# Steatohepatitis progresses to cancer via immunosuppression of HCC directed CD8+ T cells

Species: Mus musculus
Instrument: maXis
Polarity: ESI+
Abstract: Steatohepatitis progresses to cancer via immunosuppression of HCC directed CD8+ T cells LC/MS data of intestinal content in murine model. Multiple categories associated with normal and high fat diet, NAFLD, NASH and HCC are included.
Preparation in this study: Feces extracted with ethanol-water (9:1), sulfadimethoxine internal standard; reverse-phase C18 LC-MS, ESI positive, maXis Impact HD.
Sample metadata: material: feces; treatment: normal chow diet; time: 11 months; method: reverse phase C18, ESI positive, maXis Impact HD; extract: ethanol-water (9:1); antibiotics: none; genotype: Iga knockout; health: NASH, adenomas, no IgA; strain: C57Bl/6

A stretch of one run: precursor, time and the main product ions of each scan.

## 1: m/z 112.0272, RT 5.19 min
{79.017, 9%}
{85.016, 3%}
{88.003, 4%}
{90.013, 6%}
{92.992, 4%}
{93.019, 15%}
{98.971, 7%}
{99.016, 10%}
{107.020, 11%}
{112.028, 100%}

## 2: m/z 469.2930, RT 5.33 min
{355.264, 27%}
{428.266, 17%}
{429.229, 24%}
{431.275, 38%}
{437.272, 54%}
{437.773, 21%}
{446.282, 100%}
{446.779, 41%}
{447.245, 86%}
{467.307, 26%}

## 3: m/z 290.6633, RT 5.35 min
{115.060, 14%}
{131.000, 12%}
{149.013, 11%}
{161.064, 10%}
{181.122, 16%}
{252.142, 14%}
{261.147, 16%}
{267.974, 12%}
{273.114, 11%}
{279.155, 100%}

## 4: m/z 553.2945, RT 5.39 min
{85.026, 16%}
{159.118, 16%}
{179.029, 15%}
{337.256, 14%}
{446.217, 16%}
{464.138, 13%}
{465.254, 15%}
{509.220, 19%}
{551.229, 12%}
{553.297, 100%}

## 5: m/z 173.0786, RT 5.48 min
{130.060, 14%}
{130.991, 7%}
{131.929, 26%}
{132.000, 16%}
{149.938, 11%}
{149.959, 9%}
{150.013, 73%}
{151.014, 12%}
{167.954, 8%}
{173.079, 100%}

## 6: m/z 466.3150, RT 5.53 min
{123.042, 20%}
{180.079, 18%}
{305.219, 15%}
{306.214, 12%}
{320.111, 13%}
{322.660, 14%}
{366.685, 13%}
{431.155, 15%}
{464.282, 12%}
{466.320, 100%}

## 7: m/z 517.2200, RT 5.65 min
{142.937, 58%}
{181.118, 20%}
{195.138, 19%}
{333.295, 21%}
{398.272, 24%}
{463.240, 19%}
{499.307, 33%}
{514.323, 24%}
{515.337, 33%}
{517.218, 100%}

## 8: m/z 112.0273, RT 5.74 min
{75.005, 4%}
{97.019, 9%}
{98.009, 28%}
{100.953, 9%}
{112.027, 100%}

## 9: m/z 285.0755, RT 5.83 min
{95.085, 73%}
{107.083, 100%}
{123.114, 71%}
{175.990, 59%}
{184.171, 57%}
{186.067, 57%}
{196.055, 63%}
{197.093, 98%}
{198.067, 71%}
{242.059, 88%}

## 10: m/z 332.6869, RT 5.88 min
{189.170, 28%}
{258.157, 22%}
{262.143, 28%}
{271.147, 100%}
{280.147, 50%}
{289.151, 27%}
{309.674, 49%}
{321.175, 53%}
{321.682, 62%}
{330.693, 34%}

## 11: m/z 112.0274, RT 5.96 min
{84.013, 9%}
{93.017, 15%}
{97.009, 4%}
{97.030, 14%}
{98.013, 5%}
{99.014, 5%}
{112.027, 100%}

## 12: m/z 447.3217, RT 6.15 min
{291.014, 7%}
{295.221, 8%}
{380.862, 8%}
{395.308, 14%}
{411.243, 8%}
{413.209, 11%}
{425.730, 8%}
{431.311, 12%}
{445.240, 9%}
{447.320, 100%}

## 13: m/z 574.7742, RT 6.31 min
{107.087, 6%}
{279.039, 8%}
{335.030, 7%}
{481.087, 31%}
{531.315, 8%}
{554.267, 26%}
{554.766, 9%}
{563.260, 100%}
{563.769, 47%}
{564.270, 8%}

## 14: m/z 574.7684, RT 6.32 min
{110.975, 10%}
{119.082, 9%}
{261.034, 10%}
{312.293, 11%}
{407.080, 12%}
{481.086, 35%}
{526.503, 22%}
{563.265, 100%}
{563.765, 34%}
{564.268, 9%}

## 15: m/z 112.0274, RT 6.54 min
{88.002, 13%}
{90.013, 13%}
{93.023, 20%}
{98.947, 8%}
{99.018, 10%}
{106.016, 13%}
{107.011, 12%}
{112.026, 100%}

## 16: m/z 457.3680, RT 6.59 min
{119.086, 31%}
{135.118, 51%}
{161.134, 33%}
{175.148, 43%}
{205.160, 47%}
{233.191, 33%}
{421.349, 56%}
{437.345, 39%}
{439.359, 68%}
{455.349, 100%}

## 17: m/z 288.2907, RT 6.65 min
{97.097, 15%}
{143.091, 12%}
{166.100, 12%}
{175.108, 11%}
{212.116, 13%}
{233.129, 12%}
{270.283, 34%}
{271.278, 17%}
{275.785, 15%}
{288.294, 100%}

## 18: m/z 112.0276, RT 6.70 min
{88.005, 13%}
{90.013, 11%}
{93.020, 22%}
{94.017, 9%}
{99.019, 23%}
{100.014, 10%}
{103.026, 8%}
{106.026, 14%}
{112.026, 100%}

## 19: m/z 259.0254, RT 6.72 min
{149.013, 31%}
{166.986, 13%}
{184.988, 56%}
{202.999, 17%}
{222.064, 14%}
{223.049, 100%}
{233.116, 13%}
{246.141, 12%}
{248.140, 14%}
{255.143, 13%}

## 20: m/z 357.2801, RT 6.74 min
{80.947, 23%}
{121.100, 31%}
{135.113, 24%}
{147.121, 28%}
{161.133, 37%}
{195.137, 27%}
{221.153, 20%}
{340.288, 20%}
{350.917, 23%}
{357.284, 100%}

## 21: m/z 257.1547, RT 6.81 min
{95.084, 39%}
{147.062, 37%}
{170.081, 57%}
{188.106, 41%}
{207.134, 37%}
{225.132, 100%}
{234.135, 57%}
{237.144, 56%}
{243.137, 63%}
{246.150, 76%}

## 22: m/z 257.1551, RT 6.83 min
{197.099, 31%}
{198.110, 34%}
{216.129, 64%}
{225.134, 68%}
{233.136, 40%}
{234.138, 100%}
{237.142, 27%}
{246.149, 86%}
{251.757, 24%}
{255.155, 26%}

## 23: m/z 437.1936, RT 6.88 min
{95.084, 3%}
{109.101, 5%}
{189.164, 5%}
{203.177, 7%}
{205.199, 9%}
{299.259, 65%}
{300.263, 8%}
{395.018, 3%}
{416.340, 4%}
{437.194, 100%}

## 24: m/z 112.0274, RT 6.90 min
{75.009, 8%}
{90.014, 8%}
{93.018, 12%}
{100.015, 6%}
{100.033, 6%}
{101.008, 6%}
{107.012, 5%}
{109.028, 6%}
{110.015, 6%}
{112.028, 100%}

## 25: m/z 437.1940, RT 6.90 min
{149.130, 11%}
{189.165, 11%}
{191.180, 11%}
{203.177, 15%}
{205.195, 24%}
{247.168, 15%}
{299.260, 71%}
{339.222, 9%}
{413.023, 12%}
{437.194, 100%}

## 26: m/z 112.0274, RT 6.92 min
{82.980, 8%}
{84.014, 17%}
{88.002, 11%}
{89.004, 13%}
{90.014, 23%}
{93.018, 35%}
{99.016, 17%}
{100.014, 11%}
{109.025, 18%}
{112.028, 100%}

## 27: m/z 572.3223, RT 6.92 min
{122.059, 11%}
{158.083, 22%}
{176.095, 18%}
{220.038, 13%}
{299.257, 53%}
{500.271, 17%}
{518.288, 31%}
{519.286, 9%}
{526.509, 15%}
{572.322, 100%}

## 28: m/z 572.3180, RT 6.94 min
{140.071, 27%}
{158.080, 28%}
{176.089, 54%}
{220.036, 16%}
{299.261, 100%}
{300.263, 25%}
{518.297, 69%}
{519.294, 17%}
{536.307, 19%}
{572.317, 85%}

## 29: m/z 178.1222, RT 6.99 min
{119.035, 7%}
{149.010, 24%}
{153.937, 5%}
{178.125, 100%}

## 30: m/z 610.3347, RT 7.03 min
{123.119, 5%}
{176.091, 6%}
{220.037, 25%}
{274.065, 16%}
{313.073, 5%}
{337.275, 100%}
{338.278, 21%}
{516.241, 5%}
{556.300, 14%}
{610.333, 54%}

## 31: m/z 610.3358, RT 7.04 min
{171.113, 5%}
{176.090, 6%}
{220.039, 17%}
{274.069, 16%}
{309.121, 4%}
{337.273, 100%}
{338.277, 20%}
{478.280, 5%}
{556.294, 14%}
{610.335, 50%}

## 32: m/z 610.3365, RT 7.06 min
{158.080, 7%}
{175.152, 7%}
{220.034, 16%}
{274.067, 20%}
{275.076, 7%}
{337.273, 100%}
{338.275, 14%}
{516.248, 9%}
{556.303, 15%}
{610.331, 47%}

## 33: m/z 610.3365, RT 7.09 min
{221.184, 10%}
{226.133, 10%}
{299.195, 9%}
{328.210, 11%}
{337.277, 100%}
{338.200, 9%}
{338.279, 9%}
{556.304, 28%}
{593.766, 13%}
{610.334, 69%}

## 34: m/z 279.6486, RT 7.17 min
{86.095, 30%}
{125.001, 26%}
{136.932, 25%}
{143.113, 20%}
{144.015, 16%}
{154.939, 26%}
{184.075, 50%}
{213.000, 18%}
{240.100, 100%}
{241.180, 19%}

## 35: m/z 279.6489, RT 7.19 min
{86.092, 18%}
{125.001, 32%}
{148.044, 19%}
{154.940, 28%}
{179.941, 18%}
{198.958, 24%}
{224.066, 19%}
{240.101, 100%}
{247.020, 30%}
{269.992, 20%}

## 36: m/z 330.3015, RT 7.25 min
{77.001, 83%}
{110.059, 68%}
{130.997, 66%}
{146.017, 78%}
{148.031, 88%}
{165.126, 66%}
{207.137, 66%}
{226.766, 100%}
{251.838, 71%}
{265.258, 93%}

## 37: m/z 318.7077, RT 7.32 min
{239.155, 10%}
{248.161, 11%}
{286.691, 11%}
{295.691, 20%}
{304.694, 12%}
{307.200, 100%}
{307.702, 40%}
{308.203, 18%}
{309.191, 10%}
{316.204, 14%}

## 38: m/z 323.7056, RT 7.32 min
{131.000, 20%}
{149.015, 19%}
{154.994, 20%}
{167.023, 24%}
{184.070, 16%}
{215.181, 15%}
{280.150, 29%}
{312.195, 100%}
{312.702, 63%}
{321.194, 15%}

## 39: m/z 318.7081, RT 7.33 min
{97.989, 12%}
{239.156, 18%}
{248.161, 25%}
{257.167, 16%}
{295.691, 23%}
{304.694, 15%}
{307.199, 100%}
{307.699, 45%}
{308.205, 19%}
{316.205, 18%}

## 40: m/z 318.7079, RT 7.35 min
{230.150, 13%}
{239.153, 11%}
{257.169, 19%}
{295.694, 28%}
{296.196, 13%}
{307.201, 100%}
{307.698, 61%}
{308.203, 19%}
{316.203, 26%}
{316.708, 10%}

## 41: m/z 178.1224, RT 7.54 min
{119.059, 12%}
{120.033, 8%}
{130.999, 11%}
{137.101, 6%}
{140.922, 7%}
{149.011, 8%}
{156.000, 11%}
{167.028, 10%}
{173.041, 7%}
{178.125, 100%}

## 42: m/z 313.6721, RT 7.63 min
{104.107, 16%}
{106.087, 16%}
{123.098, 15%}
{130.999, 23%}
{145.034, 17%}
{192.963, 15%}
{226.013, 14%}
{277.153, 16%}
{298.277, 21%}
{313.670, 100%}

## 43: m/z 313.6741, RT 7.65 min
{104.096, 32%}
{125.001, 32%}
{149.131, 51%}
{184.074, 52%}
{200.062, 36%}
{270.283, 33%}
{277.118, 35%}
{287.896, 33%}
{298.313, 87%}
{313.669, 100%}

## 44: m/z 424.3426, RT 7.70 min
{81.068, 9%}
{85.026, 26%}
{136.933, 6%}
{137.137, 7%}
{184.073, 11%}
{335.198, 10%}
{365.276, 7%}
{389.746, 8%}
{422.307, 9%}
{424.342, 100%}

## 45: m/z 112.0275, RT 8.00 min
{75.006, 22%}
{84.012, 13%}
{88.003, 14%}
{88.020, 11%}
{92.997, 13%}
{93.020, 48%}
{97.026, 15%}
{99.001, 19%}
{100.012, 15%}
{112.028, 100%}

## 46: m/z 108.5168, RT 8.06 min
{86.999, 58%}
{93.016, 35%}
{96.009, 100%}

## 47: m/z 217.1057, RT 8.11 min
{131.001, 10%}
{134.885, 7%}
{151.933, 11%}
{174.958, 14%}
{177.015, 17%}
{180.054, 14%}
{193.008, 16%}
{197.096, 13%}
{205.106, 7%}
{217.106, 100%}

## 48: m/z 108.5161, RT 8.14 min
{82.994, 44%}
{87.002, 100%}
{96.008, 46%}

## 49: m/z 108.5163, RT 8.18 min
{87.002, 100%}
{96.009, 50%}
{105.026, 38%}

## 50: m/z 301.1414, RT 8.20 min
{95.083, 13%}
{135.003, 14%}
{154.165, 12%}
{161.023, 11%}
{186.057, 11%}
{217.092, 19%}
{245.225, 20%}
{288.116, 12%}
{299.189, 14%}
{301.142, 100%}

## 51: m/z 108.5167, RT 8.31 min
{77.998, 98%}
{87.003, 100%}
{96.005, 44%}
{105.012, 44%}
{105.028, 41%}

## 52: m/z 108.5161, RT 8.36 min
{87.003, 100%}
{90.899, 10%}
{95.015, 23%}
{96.009, 86%}
{106.015, 33%}

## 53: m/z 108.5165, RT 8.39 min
{86.004, 44%}
{87.003, 100%}
{88.005, 33%}
{93.016, 29%}
{96.010, 15%}
{97.951, 22%}
{100.022, 38%}

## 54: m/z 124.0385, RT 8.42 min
{80.047, 7%}
{124.038, 100%}

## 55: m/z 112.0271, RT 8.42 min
{82.979, 9%}
{88.002, 12%}
{88.022, 9%}
{93.014, 12%}
{97.008, 40%}
{99.018, 14%}
{100.018, 16%}
{106.013, 23%}
{109.018, 12%}
{112.028, 100%}

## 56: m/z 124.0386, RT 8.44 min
{84.042, 4%}
{124.039, 100%}

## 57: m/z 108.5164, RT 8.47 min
{87.000, 100%}
{93.022, 81%}
{96.007, 50%}

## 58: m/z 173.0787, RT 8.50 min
{118.902, 7%}
{130.060, 9%}
{132.099, 11%}
{143.987, 11%}
{145.095, 7%}
{149.942, 18%}
{150.019, 12%}
{155.971, 7%}
{167.976, 5%}
{173.079, 100%}

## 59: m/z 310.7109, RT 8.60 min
{161.129, 14%}
{231.161, 33%}
{240.166, 62%}
{249.171, 32%}
{258.175, 16%}
{292.265, 12%}
{299.202, 100%}
{299.704, 40%}
{308.206, 18%}
{308.711, 12%}

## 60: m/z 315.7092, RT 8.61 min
{113.962, 34%}
{131.001, 51%}
{131.971, 22%}
{215.179, 17%}
{248.157, 24%}
{295.197, 22%}
{297.689, 18%}
{304.200, 100%}
{304.696, 30%}
{305.191, 20%}

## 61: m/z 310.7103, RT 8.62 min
{175.148, 13%}
{231.161, 26%}
{240.165, 100%}
{241.167, 12%}
{249.169, 30%}
{287.694, 11%}
{299.203, 86%}
{299.702, 44%}
{300.202, 12%}
{308.707, 17%}

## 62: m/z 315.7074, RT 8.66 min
{131.001, 15%}
{147.116, 9%}
{149.009, 16%}
{159.113, 17%}
{187.143, 12%}
{221.188, 9%}
{298.180, 11%}
{304.196, 100%}
{304.699, 24%}
{313.706, 12%}

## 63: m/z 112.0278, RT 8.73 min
{88.006, 13%}
{88.021, 13%}
{93.016, 7%}
{93.121, 9%}
{97.009, 13%}
{99.959, 9%}
{101.012, 14%}
{106.012, 9%}
{109.019, 13%}
{112.028, 100%}

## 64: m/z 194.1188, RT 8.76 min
{101.946, 10%}
{120.078, 23%}
{135.044, 63%}
{136.976, 5%}
{149.013, 16%}
{169.964, 14%}
{177.016, 11%}
{188.968, 7%}
{194.115, 100%}

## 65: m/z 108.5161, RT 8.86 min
{77.994, 6%}
{81.997, 18%}
{87.002, 31%}
{96.008, 100%}
{96.997, 15%}

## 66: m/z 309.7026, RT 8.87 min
{239.158, 44%}
{248.162, 23%}
{257.165, 13%}
{286.687, 18%}
{287.192, 12%}
{298.194, 100%}
{298.696, 48%}
{299.200, 13%}
{307.198, 18%}
{307.698, 12%}

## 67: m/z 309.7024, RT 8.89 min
{173.139, 13%}
{239.156, 38%}
{248.159, 16%}
{257.166, 22%}
{286.688, 28%}
{295.690, 14%}
{298.195, 100%}
{298.698, 48%}
{307.206, 15%}
{307.704, 17%}

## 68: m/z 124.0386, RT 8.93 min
{80.048, 8%}
{124.038, 100%}

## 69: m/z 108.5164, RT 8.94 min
{87.003, 100%}
{90.904, 34%}
{90.949, 54%}
{91.037, 49%}
{95.026, 23%}
{98.011, 32%}
{106.027, 73%}

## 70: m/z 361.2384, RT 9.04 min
{101.059, 14%}
{243.143, 12%}
{247.932, 19%}
{253.088, 12%}
{322.265, 13%}
{324.159, 13%}
{328.077, 13%}
{341.324, 15%}
{349.296, 15%}
{361.242, 100%}

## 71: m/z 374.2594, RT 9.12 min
{81.066, 10%}
{95.086, 10%}
{130.999, 13%}
{136.123, 9%}
{149.011, 8%}
{167.022, 9%}
{243.143, 14%}
{319.203, 10%}
{337.195, 11%}
{374.260, 100%}

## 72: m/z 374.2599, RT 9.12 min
{123.073, 9%}
{131.002, 42%}
{139.150, 9%}
{149.014, 33%}
{197.124, 12%}
{206.118, 10%}
{263.234, 23%}
{319.199, 9%}
{337.209, 41%}
{374.255, 100%}

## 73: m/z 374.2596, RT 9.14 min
{95.082, 15%}
{130.997, 26%}
{149.010, 22%}
{197.121, 11%}
{243.146, 10%}
{276.973, 11%}
{317.185, 16%}
{337.214, 30%}
{358.289, 11%}
{374.259, 100%}

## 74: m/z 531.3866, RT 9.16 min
{121.099, 3%}
{271.055, 3%}
{319.196, 3%}
{337.203, 15%}
{338.210, 3%}
{386.753, 4%}
{391.313, 3%}
{447.229, 3%}
{529.332, 3%}
{531.386, 100%}

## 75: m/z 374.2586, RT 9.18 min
{131.003, 3%}
{149.011, 7%}
{197.125, 4%}
{245.234, 3%}
{263.235, 8%}
{284.196, 2%}
{319.195, 11%}
{337.209, 22%}
{355.212, 3%}
{374.260, 100%}

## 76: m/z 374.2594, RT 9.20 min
{112.027, 5%}
{131.001, 12%}
{149.011, 8%}
{167.024, 6%}
{197.120, 16%}
{206.124, 7%}
{319.195, 19%}
{337.205, 50%}
{338.210, 14%}
{374.260, 100%}

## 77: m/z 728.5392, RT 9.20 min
{184.073, 6%}
{337.207, 9%}
{374.259, 44%}
{374.762, 19%}
{375.261, 6%}
{377.267, 100%}
{378.270, 22%}
{551.397, 23%}
{551.900, 18%}
{552.406, 5%}

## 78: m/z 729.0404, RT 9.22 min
{184.073, 12%}
{337.206, 10%}
{374.259, 39%}
{374.763, 20%}
{375.264, 5%}
{377.267, 100%}
{378.270, 18%}
{551.398, 38%}
{551.901, 22%}
{552.406, 7%}

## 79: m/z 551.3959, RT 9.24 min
{131.000, 6%}
{197.117, 5%}
{206.124, 7%}
{319.196, 15%}
{337.206, 21%}
{338.211, 8%}
{374.259, 100%}
{374.761, 49%}
{375.265, 5%}
{551.402, 9%}

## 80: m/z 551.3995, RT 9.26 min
{149.014, 6%}
{197.122, 8%}
{206.124, 7%}
{319.195, 19%}
{337.205, 15%}
{374.261, 100%}
{374.763, 51%}
{548.306, 4%}
{548.390, 4%}
{551.396, 11%}

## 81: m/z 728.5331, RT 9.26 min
{184.074, 15%}
{337.205, 4%}
{374.260, 28%}
{374.763, 17%}
{375.264, 5%}
{377.268, 100%}
{378.274, 17%}
{551.396, 18%}
{551.893, 14%}
{552.904, 5%}

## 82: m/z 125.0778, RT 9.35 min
{80.049, 26%}
{83.054, 23%}
{84.958, 100%}
{107.057, 43%}
{115.962, 28%}
{116.970, 66%}

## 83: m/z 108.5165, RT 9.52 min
{77.995, 24%}
{85.008, 32%}
{87.003, 96%}
{98.012, 100%}

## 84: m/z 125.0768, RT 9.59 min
{74.946, 21%}
{83.062, 24%}
{113.032, 14%}
{115.963, 15%}
{125.076, 100%}

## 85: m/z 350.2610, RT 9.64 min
{90.013, 8%}
{112.026, 13%}
{131.000, 10%}
{149.011, 8%}
{295.196, 12%}
{313.202, 15%}
{314.275, 9%}
{331.215, 16%}
{331.293, 8%}
{350.262, 100%}

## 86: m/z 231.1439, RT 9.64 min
{82.064, 12%}
{93.019, 12%}
{112.028, 19%}
{121.033, 12%}
{131.000, 17%}
{145.973, 12%}
{149.009, 11%}
{186.030, 14%}
{223.047, 14%}
{231.146, 100%}

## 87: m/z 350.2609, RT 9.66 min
{85.099, 9%}
{109.097, 9%}
{131.003, 19%}
{149.008, 10%}
{295.189, 9%}
{313.208, 16%}
{315.081, 8%}
{331.213, 20%}
{348.262, 22%}
{350.262, 100%}

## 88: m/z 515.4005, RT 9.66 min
{131.001, 15%}
{231.144, 35%}
{313.211, 11%}
{331.217, 27%}
{350.262, 100%}
{350.762, 53%}
{351.263, 12%}
{359.264, 14%}
{387.239, 15%}
{515.402, 30%}

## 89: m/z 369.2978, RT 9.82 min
{95.081, 6%}
{167.137, 6%}
{204.022, 6%}
{215.088, 7%}
{311.296, 6%}
{324.908, 9%}
{330.251, 7%}
{349.203, 10%}
{367.181, 13%}
{369.296, 100%}

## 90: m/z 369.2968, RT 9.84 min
{152.101, 8%}
{168.151, 7%}
{189.120, 9%}
{194.095, 7%}
{220.997, 7%}
{329.267, 12%}
{330.249, 14%}
{341.198, 11%}
{367.280, 13%}
{369.297, 100%}

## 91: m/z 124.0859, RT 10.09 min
{112.026, 6%}
{124.085, 100%}

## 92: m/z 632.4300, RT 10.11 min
{101.069, 16%}
{159.113, 6%}
{198.053, 18%}
{216.065, 100%}
{492.791, 7%}
{502.273, 9%}
{554.311, 5%}
{629.443, 7%}
{630.373, 8%}
{632.430, 6%}

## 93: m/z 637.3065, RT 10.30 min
{147.116, 3%}
{239.046, 2%}
{337.025, 15%}
{393.087, 13%}
{394.090, 2%}
{525.182, 10%}
{526.182, 3%}
{581.242, 38%}
{582.248, 14%}
{637.306, 100%}

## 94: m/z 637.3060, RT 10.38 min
{321.244, 6%}
{337.026, 7%}
{337.234, 13%}
{351.179, 3%}
{393.086, 4%}
{525.183, 6%}
{581.243, 15%}
{582.253, 5%}
{635.484, 100%}
{637.304, 17%}

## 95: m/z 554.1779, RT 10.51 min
{223.063, 66%}
{225.044, 43%}
{226.046, 18%}
{267.003, 23%}
{299.065, 43%}
{355.078, 21%}
{371.100, 100%}
{372.100, 22%}
{373.097, 19%}
{552.548, 19%}

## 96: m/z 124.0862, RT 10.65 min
{123.007, 2%}
{123.055, 8%}
{123.092, 12%}
{124.039, 58%}
{124.086, 100%}
{124.117, 4%}

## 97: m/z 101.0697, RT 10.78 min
{79.993, 8%}
{101.069, 100%}

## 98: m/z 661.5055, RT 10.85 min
{201.113, 10%}
{326.294, 10%}
{337.236, 100%}
{338.241, 20%}
{347.256, 44%}
{410.754, 9%}
{497.322, 8%}
{520.462, 9%}
{658.568, 10%}
{659.488, 8%}

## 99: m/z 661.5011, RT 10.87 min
{185.084, 6%}
{216.071, 9%}
{337.234, 47%}
{338.156, 7%}
{338.237, 9%}
{347.259, 29%}
{411.225, 8%}
{524.494, 7%}
{659.462, 6%}
{661.497, 100%}

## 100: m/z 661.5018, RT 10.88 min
{216.064, 15%}
{337.234, 73%}
{338.237, 12%}
{347.250, 12%}
{423.718, 7%}
{524.499, 10%}
{551.328, 9%}
{600.578, 7%}
{658.474, 7%}
{661.499, 100%}
